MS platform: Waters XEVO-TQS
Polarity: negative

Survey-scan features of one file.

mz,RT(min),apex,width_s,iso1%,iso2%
119.009,1.19,2.0e6,34,-,-
284.118,1.19,1.8e6,26,-,-
61.707,1.23,6.2e6,166,-,-
137.064,1.23,2.2e6,18,-,-
61.515,1.27,4.7e6,61,-,-
450.814,1.27,4.0e6,16,-,-
179.831,1.32,5.5e6,97,-,-
284.310,1.32,3.3e6,16,-,-
170.804,1.32,1.9e6,29,-,-
174.645,1.32,1.8e6,26,-,-
61.451,1.36,2.9e6,16,-,-
136.680,1.36,2.1e6,66,-,-
146.859,1.41,3.0e6,40,-,-
61.771,1.45,5.6e6,208,-,-
171.124,1.45,2.2e6,21,-,-
479.299,1.45,1.8e6,69,-,-
265.233,1.45,1.8e6,74,-,-
269.202,1.45,1.8e6,29,-,-
88.662,1.45,1.8e6,16,-,-
62.155,1.49,5.8e6,211,-,-
159.024,1.49,2.7e6,18,-,-
479.171,1.49,2.5e6,79,-,-
135.847,1.49,2.2e6,63,-,-
170.548,1.49,2.1e6,21,-,-
227.142,1.49,1.8e6,16,-,-
135.975,1.63,2.2e6,18,-,-
160.816,1.63,2.0e6,37,-,-
264.657,1.63,1.9e6,29,-,-
61.963,1.67,6.9e6,200,-,-
146.731,1.67,2.3e6,50,-,-
264.721,1.67,1.8e6,45,-,-
61.835,1.71,5.7e6,213,-,-
137.064,1.71,2.1e6,71,-,-
478.851,1.71,1.9e6,50,-,-
479.235,1.76,1.9e6,97,-,-
88.918,1.76,1.9e6,195,-,-
498.311,1.76,1.8e6,103,-,-
156.975,1.80,3.1e6,24,-,-
156.911,1.80,1.9e6,71,-,-
479.363,1.85,1.9e6,42,-,-
92.952,1.85,1.8e6,150,-,-
499.143,1.85,1.8e6,71,-,-
136.040,1.89,2.0e6,32,-,-
61.579,1.93,4.6e6,116,-,-
152.109,1.93,2.1e6,69,-,-
172.980,1.98,2.1e6,29,-,-
478.979,1.98,2.0e6,47,-,-
170.804,1.98,2.0e6,42,-,-
88.854,1.98,1.9e6,58,-,-
172.916,2.02,3.1e6,37,-,-
121.186,2.02,1.9e6,37,-,-
479.491,2.02,1.8e6,32,-,-
62.027,2.06,7.2e6,240,-,-
168.691,2.06,1.9e6,79,-,-
232.903,2.11,1.8e6,34,-,-
120.930,2.11,1.8e6,47,-,-
172.340,2.15,1.8e6,55,-,-
479.107,2.15,1.8e6,97,-,-
168.883,2.20,1.9e6,55,-,-
499.079,2.24,2.3e6,53,-,-
266.769,2.24,1.8e6,16,-,-
165.298,2.28,2.8e6,61,-,-
89.046,2.28,1.8e6,18,-,-
168.947,2.33,2.2e6,24,-,-
170.740,2.33,2.1e6,16,-,-
266.897,2.33,2.0e6,74,-,-
498.759,2.37,4.7e6,16,-,-
125.796,2.42,1.9e6,32,-,-
173.108,2.46,2.0e6,58,-,-
121.058,2.46,2.0e6,97,-,-
169.011,2.50,2.2e6,11,-,-
61.643,2.55,5.8e6,105,-,-
62.219,2.55,4.8e6,213,-,-
93.272,2.55,2.1e6,37,-,-
200.765,2.55,2.0e6,34,-,-
136.040,2.59,1.9e6,34,-,-
164.465,2.59,1.8e6,13,-,-
498.887,2.59,1.8e6,34,-,-
158.960,2.64,1.9e6,13,-,-
123.811,2.68,2.0e6,61,-,-
123.875,2.68,1.9e6,92,-,-
266.961,2.72,2.4e6,26,-,-
201.022,2.72,2.0e6,61,-,-
147.179,2.77,3.0e6,58,-,-
147.115,2.81,3.0e6,55,-,-
264.657,2.81,1.8e6,29,-,-
164.914,2.86,4.0e6,26,-,-
88.854,2.86,2.7e6,24,-,-
256.270,2.86,2.0e6,71,-,-
119.073,2.86,2.0e6,53,-,-
498.439,2.90,2.6e6,47,-,-
121.250,2.90,2.2e6,61,-,-
170.932,2.90,2.0e6,69,-,-
266.705,2.94,1.9e6,47,-,-
88.726,2.99,2.2e6,40,-,-
88.790,3.03,2.2e6,121,-,-
256.078,3.07,2.5e6,74,-,-
124.131,3.07,1.8e6,32,-,-
156.847,3.12,2.2e6,29,-,-
88.982,3.12,1.9e6,150,-,-
477.699,3.12,1.8e6,21,-,-
498.887,3.12,1.8e6,63,-,-
62.091,3.16,6.3e6,211,-,-
89.046,3.16,2.2e6,37,-,-
200.701,3.16,2.1e6,34,-,-
240.970,3.16,1.8e6,45,-,-
232.967,3.16,1.8e6,84,-,-
89.110,3.21,1.8e6,29,-,-
168.691,3.25,2.2e6,16,-,-
124.067,3.29,2.2e6,158,-,-
125.796,3.29,1.9e6,29,-,-
265.041,3.29,1.9e6,16,-,-
233.031,3.34,2.4e6,16,-,-
156.911,3.34,2.0e6,29,-,-
267.089,3.38,2.1e6,42,-,-
186.809,3.38,2.0e6,21,-,-
157.039,3.43,2.0e6,37,-,-
200.894,3.43,1.8e6,18,-,-
171.444,3.43,1.8e6,66,-,-
478.659,3.43,1.8e6,90,-,-
88.662,3.43,1.8e6,69,-,-
61.899,3.51,6.0e6,206,-,-
498.567,3.51,2.1e6,32,-,-
92.695,3.51,2.0e6,32,-,-
268.818,3.56,2.0e6,16,-,-
125.668,3.56,1.9e6,47,-,-
124.003,3.56,1.8e6,95,-,-
136.040,3.60,2.0e6,40,-,-
232.583,3.60,1.8e6,40,-,-
127.909,3.65,2.2e6,18,-,-
264.977,3.65,2.1e6,37,-,-
498.759,3.65,2.0e6,21,-,-
135.911,3.69,1.8e6,32,-,-
121.122,3.73,3.6e6,53,-,-
141.097,3.82,1.9e7,13,-,-
140.969,3.82,1.9e7,11,-,-
141.033,3.82,1.7e7,13,-,-
141.161,3.82,1.6e7,13,-,-
141.225,3.82,1.6e7,13,-,-
140.649,3.82,1.1e7,13,-,-
140.521,3.82,6.8e6,13,-,-
146.859,3.82,2.8e6,26,-,-
266.897,3.82,2.3e6,24,-,-
451.454,3.82,2.3e6,18,-,-
123.939,3.82,1.8e6,53,-,-
140.905,3.87,1.7e7,13,-,-
140.777,3.87,1.3e7,13,-,-
140.713,3.87,1.2e7,13,-,-
140.841,3.87,1.2e7,13,-,-
141.289,3.87,1.0e7,13,-,-
140.585,3.87,8.9e6,11,-,-
141.353,3.87,6.6e6,13,-,-
146.795,3.87,4.5e6,18,-,-
147.115,3.87,4.2e6,18,-,-
140.457,3.87,4.1e6,16,-,-
146.667,3.87,3.9e6,11,-,-
146.923,3.87,3.8e6,24,-,-
146.731,3.87,3.7e6,21,-,-
147.179,3.87,3.3e6,16,-,-
146.539,3.87,2.3e6,26,-,-
141.417,3.87,2.1e6,24,-,-
498.631,3.87,2.0e6,24,-,-
92.759,3.87,1.9e6,58,-,-
94.872,3.87,1.8e6,37,-,-
200.829,3.87,1.8e6,26,-,-
117.217,3.91,1.8e6,32,-,-
147.244,3.91,1.8e6,53,-,-
127.781,3.95,2.1e6,90,-,-
451.198,4.04,2.2e6,34,-,-
187.001,4.04,2.0e6,24,-,-
114.464,4.04,1.9e6,50,-,-
121.314,4.13,2.2e6,18,-,-
126.116,4.13,2.1e6,29,-,-
95.000,4.13,1.9e6,111,-,-
88.598,4.13,1.8e6,40,-,-
147.051,4.17,4.3e6,11,-,-
114.848,4.22,5.1e6,13,-,-
125.860,4.22,1.8e6,58,-,-
164.850,4.26,5.4e6,82,-,-
114.592,4.26,3.0e6,13,-,-
146.603,4.26,3.0e6,18,-,-
120.866,4.26,2.8e6,42,-,-
283.606,4.26,2.1e6,18,-,-
164.978,4.30,4.5e6,82,-,-
120.930,4.35,2.8e6,92,-,-
186.745,4.35,1.9e6,37,-,-
135.847,4.35,1.9e6,21,-,-
164.722,4.39,5.4e6,124,-,-
165.106,4.39,4.7e6,58,-,-
179.703,4.39,2.8e6,21,-,-
119.009,4.44,2.0e6,26,-,-
120.738,4.48,3.5e6,13,-,-
121.250,4.48,2.1e6,42,-,-
186.873,4.48,2.0e6,32,-,-
120.610,4.48,2.0e6,55,-,-
146.987,4.52,3.5e6,42,-,-
120.994,4.52,2.9e6,32,-,-
127.845,4.52,1.8e6,47,-,-
137.256,4.52,1.8e6,21,-,-
123.683,4.57,2.7e6,13,-,-
128.101,4.57,1.8e6,37,-,-
164.914,4.61,7.0e6,76,-,-
255.630,4.61,3.0e6,11,-,-
92.952,4.61,2.5e6,13,-,-
165.170,4.66,8.4e6,26,-,-
165.042,4.66,7.4e6,63,-,-
165.234,4.70,4.8e6,92,-,-
120.674,4.70,2.4e6,58,-,-
173.108,4.74,2.7e6,16,-,-
201.022,4.74,2.0e6,50,-,-
180.407,4.74,1.8e6,53,-,-
146.923,4.79,2.8e6,76,-,-
449.789,4.83,4.1e6,58,-,-
164.465,4.83,2.2e6,32,-,-
164.529,4.88,4.3e6,34,-,-
164.658,4.92,4.7e6,87,-,-
114.400,4.92,1.9e6,26,-,-
164.593,4.96,5.1e6,29,-,-
146.539,4.96,1.9e6,29,-,-
165.362,5.01,2.4e6,24,-,-
120.802,5.01,2.4e6,40,-,-
201.342,5.01,1.8e6,21,-,-
123.747,5.09,2.0e6,16,-,-
186.809,5.09,1.8e6,37,-,-
137.192,5.14,2.0e6,16,-,-
169.075,5.18,2.1e6,18,-,-
201.214,5.23,3.2e6,21,-,-
137.000,5.23,3.2e6,24,-,-
341.221,5.23,2.3e6,66,-,-
340.965,5.23,2.1e6,18,-,-
451.390,5.23,2.0e6,42,-,-
340.837,5.36,1.9e6,37,-,-
136.808,5.36,1.8e6,47,-,-
116.769,5.40,2.9e6,55,-,-
478.531,5.40,2.6e6,29,-,-
477.891,5.40,2.2e6,37,-,-
172.724,5.49,2.9e6,21,-,-
172.596,5.49,2.4e6,45,-,-
255.630,5.49,2.4e6,18,-,-
283.542,5.49,1.9e6,45,-,-
498.567,5.49,1.9e6,47,-,-
264.721,5.49,1.9e6,40,-,-
165.170,5.53,5.8e6,11,-,-
146.795,5.53,2.2e6,13,-,-
117.153,5.53,2.2e6,29,-,-
255.694,5.53,2.1e6,92,-,-
200.829,5.58,2.4e6,61,-,-
256.142,5.62,1.9e6,26,-,-
137.128,5.67,3.2e6,16,-,-
216.899,5.71,2.2e6,40,-,-
154.670,5.71,2.0e6,29,-,-
115.040,5.84,3.5e6,42,-,-
117.089,5.84,2.8e6,37,-,-
123.491,5.84,1.9e6,24,-,-
114.784,5.89,3.2e6,16,-,-
121.058,5.89,2.9e6,16,-,-
283.158,5.93,3.3e6,13,-,-
136.936,5.93,2.3e6,74,-,-
449.661,5.97,2.2e6,18,-,-
119.137,5.97,2.1e6,34,-,-
154.990,5.97,2.0e6,53,-,-
156.847,5.97,1.9e6,32,-,-
124.067,6.02,2.0e6,18,-,-
450.814,6.02,1.9e6,26,-,-
478.403,6.06,2.0e6,34,-,-
154.926,6.06,1.9e6,18,-,-
160.752,6.06,1.9e6,18,-,-
200.765,6.10,2.1e6,13,-,-
283.094,6.15,3.1e6,69,-,-
266.897,6.15,2.2e6,16,-,-
88.854,6.15,1.8e6,16,-,-
118.881,6.24,1.8e6,29,-,-
119.009,6.28,2.6e6,79,-,-
216.514,6.28,2.2e6,74,-,-
123.811,6.41,2.3e6,18,-,-
147.115,6.41,2.1e6,34,-,-
196.924,6.41,2.0e6,42,-,-
265.169,6.50,2.0e6,24,-,-
62.347,6.50,2.0e6,16,-,-
214.914,6.54,1.8e6,32,-,-
256.398,6.68,1.9e6,74,-,-
136.808,6.72,1.8e6,116,-,-
450.173,6.81,3.1e6,16,-,-
232.839,6.81,2.0e6,29,-,-
256.462,6.85,2.0e6,37,-,-
141.353,6.85,1.9e6,34,-,-
498.503,6.85,1.8e6,8,-,-
155.118,6.94,2.4e6,21,-,-
58.442,6.94,2.1e6,37,-,-
197.116,6.94,2.0e6,21,-,-
128.037,6.94,1.8e6,34,-,-
141.097,7.07,3.8e6,16,-,-
164.529,7.16,4.0e6,29,-,-
119.201,7.16,2.1e6,66,-,-
236.873,7.16,2.0e6,34,-,-
164.978,7.20,5.2e6,71,-,-
240.970,7.20,4.8e6,21,-,-
240.842,7.20,3.5e6,21,-,-
240.714,7.20,3.2e6,24,-,-
240.522,7.20,3.0e6,21,-,-
241.034,7.20,2.8e6,26,-,-
200.765,7.20,2.7e6,21,-,-
234.952,7.20,2.6e6,21,-,-
241.162,7.20,2.5e6,21,-,-
234.696,7.20,2.5e6,18,-,-
239.049,7.20,2.3e6,18,-,-
240.650,7.20,2.2e6,29,-,-
179.831,7.20,2.2e6,16,-,-
234.888,7.20,2.1e6,18,-,-
120.674,7.20,2.0e6,61,-,-
238.537,7.20,1.9e6,24,-,-
97.241,7.20,1.9e6,21,-,-
237.449,7.20,1.8e6,21,-,-
237.897,7.20,1.8e6,18,-,-
165.106,7.25,4.8e6,113,-,-
240.586,7.25,4.6e6,13,-,-
97.049,7.25,4.2e6,13,-,-
165.234,7.25,4.0e6,69,-,-
96.921,7.25,3.8e6,24,-,-
96.793,7.25,3.7e6,16,-,-
114.720,7.25,3.6e6,16,-,-
96.985,7.25,2.9e6,13,-,-
96.665,7.25,2.9e6,16,-,-
241.098,7.25,2.6e6,24,-,-
97.113,7.25,2.5e6,29,-,-
96.601,7.25,2.3e6,24,-,-
96.729,7.25,2.2e6,21,-,-
237.641,7.25,2.2e6,18,-,-
237.129,7.25,2.0e6,13,-,-
96.473,7.25,2.0e6,13,-,-
237.513,7.25,2.0e6,13,-,-
238.409,7.25,2.0e6,16,-,-
450.814,7.25,1.9e6,55,-,-
238.985,7.25,1.9e6,21,-,-
164.786,7.29,6.4e6,34,-,-
164.914,7.29,5.9e6,95,-,-
164.593,7.29,4.5e6,58,-,-
216.963,7.29,3.3e6,24,-,-
164.465,7.29,3.2e6,21,-,-
237.769,7.29,3.0e6,13,-,-
240.906,7.29,3.0e6,16,-,-
238.473,7.29,3.0e6,21,-,-
165.362,7.29,2.9e6,29,-,-
96.857,7.29,2.7e6,21,-,-
238.665,7.29,2.5e6,16,-,-
240.458,7.29,2.3e6,21,-,-
196.860,7.29,2.3e6,13,-,-
237.577,7.29,2.0e6,21,-,-
236.809,7.29,2.0e6,18,-,-
134.759,7.29,1.9e6,21,-,-
216.578,7.29,1.9e6,26,-,-
134.631,7.29,1.9e6,47,-,-
239.113,7.29,1.9e6,21,-,-
128.165,7.29,1.8e6,24,-,-
310.941,7.29,1.8e6,16,-,-
96.537,7.33,4.0e6,16,-,-
134.823,7.33,3.5e6,16,-,-
121.186,7.33,3.2e6,21,-,-
135.015,7.33,3.0e6,21,-,-
97.177,7.33,3.0e6,29,-,-
238.921,7.33,2.7e6,24,-,-
240.778,7.33,2.4e6,34,-,-
265.169,7.33,2.3e6,26,-,-
241.226,7.33,2.3e6,24,-,-
242.826,7.33,2.2e6,18,-,-
265.041,7.33,2.1e6,79,-,-
264.913,7.33,2.0e6,18,-,-
234.824,7.33,2.0e6,29,-,-
134.695,7.33,2.0e6,26,-,-
236.489,7.33,1.9e6,18,-,-
114.784,7.38,4.0e6,100,-,-
236.617,7.38,3.1e6,18,-,-
136.680,7.38,2.2e6,29,-,-
119.009,7.38,2.1e6,47,-,-
201.022,7.38,1.9e6,95,-,-
116.833,7.42,3.2e6,32,-,-
238.025,7.42,1.9e6,37,-,-
117.217,7.51,2.5e6,37,-,-
120.802,7.64,2.5e6,53,-,-
216.642,7.64,1.8e6,50,-,-
62.283,7.69,3.2e6,29,-,-
155.054,7.69,2.3e6,47,-,-
255.566,7.69,1.9e6,79,-,-
241.290,7.73,2.0e6,24,-,-
128.037,7.73,1.9e6,95,-,-
233.096,7.73,1.8e6,34,-,-
172.724,7.77,3.4e6,45,-,-
154.862,7.77,3.3e6,16,-,-
117.153,7.77,2.1e6,47,-,-
120.738,7.77,2.0e6,66,-,-
195.004,7.82,4.3e6,13,-,-
165.298,7.82,4.2e6,53,-,-
197.052,7.82,2.9e6,34,-,-
232.903,7.82,2.4e6,34,-,-
172.852,7.86,5.1e6,29,-,-
426.105,7.86,4.2e6,16,-,-
425.849,7.86,3.0e6,24,-,-
225.221,7.86,2.8e6,34,-,-
425.400,7.86,2.4e6,16,-,-
426.041,7.86,2.2e6,16,-,-
